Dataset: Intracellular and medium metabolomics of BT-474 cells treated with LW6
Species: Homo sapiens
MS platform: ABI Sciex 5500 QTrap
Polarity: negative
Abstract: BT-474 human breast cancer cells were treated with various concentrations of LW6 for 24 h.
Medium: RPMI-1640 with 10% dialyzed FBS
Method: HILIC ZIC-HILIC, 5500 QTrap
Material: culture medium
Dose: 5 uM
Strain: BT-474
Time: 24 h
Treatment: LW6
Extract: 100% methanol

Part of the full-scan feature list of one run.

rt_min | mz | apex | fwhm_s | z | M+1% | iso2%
0.84 | 253.217 | 1.4e3 | 5 | - | - | -
1.35 | 255.230 | 1.8e5 | 17 | - | - | -
1.39 | 269.249 | 1.0e4 | 19 | - | - | -
1.40 | 227.202 | 5.9e5 | 10 | - | - | -
1.40 | 253.217 | 1.6e4 | 14 | - | - | -
1.42 | 78.960 | 2.4e2 | 7 | - | - | -
1.49 | 143.108 | 2.4e5 | 9 | - | - | -
1.76 | 93.035 | 1.0e6 | 6 | - | - | -
1.76 | 195.045 | 5.8e5 | 6 | - | - | -
2.46 | 78.960 | 3.2e2 | 5 | - | - | -
2.63 | 78.960 | 2.4e2 | 4 | - | - | -
2.68 | 88.052 | 1.8e5 | 9 | - | - | -
2.70 | 87.009 | 4.9e2 | 5 | - | - | -
3.24 | 78.960 | 1.6e2 | 34 | - | - | -
3.26 | 87.009 | 5.2e5 | 16 | - | - | -
3.28 | 71.014 | 8.5e5 | 16 | - | - | -
3.28 | 73.030 | 1.4e5 | 18 | - | - | -
3.82 | 147.045 | 3.9e5 | 11 | - | - | -
3.87 | 44.998 | 1.2e6 | 120 | - | - | -
4.03 | 87.009 | 3.3e3 | 3 | - | - | -
4.21 | 78.960 | 4.9e2 | 3 | - | - | -
4.54 | 78.960 | 3.0e2 | 5 | - | - | -
4.78 | 120.012 | 1.8e4 | 5 | - | - | -
4.79 | 78.960 | 4.3e2 | 4 | - | - | -
4.79 | 408.011 | 3.1e2 | 5 | - | - | -
4.90 | 120.012 | 1.1e5 | 4 | - | - | -
4.91 | 88.040 | 1.4e4 | 103 | - | - | -
4.93 | 78.960 | 5.5e2 | 10 | - | - | -
5.00 | 78.960 | 3.1e2 | 10 | - | - | -
5.17 | 78.960 | 4.3e2 | 7 | - | - | -
5.41 | 78.960 | 6.1e2 | 6 | - | - | -
5.56 | 78.960 | 6.1e2 | 4 | - | - | -
5.69 | 78.960 | 4.4e2 | 7 | - | - | -
5.72 | 79.957 | 1.6e3 | 7 | - | - | -
5.94 | 102.056 | 3.5e3 | 8 | - | - | -
5.96 | 128.035 | 6.4e2 | 8 | - | - | -
6.11 | 78.960 | 7.0e2 | 5 | - | - | -
6.37 | 102.056 | 4.5e6 | 10 | - | - | -
6.39 | 128.035 | 1.3e6 | 10 | - | - | -
6.39 | 88.040 | 3.3e5 | 9 | - | - | -
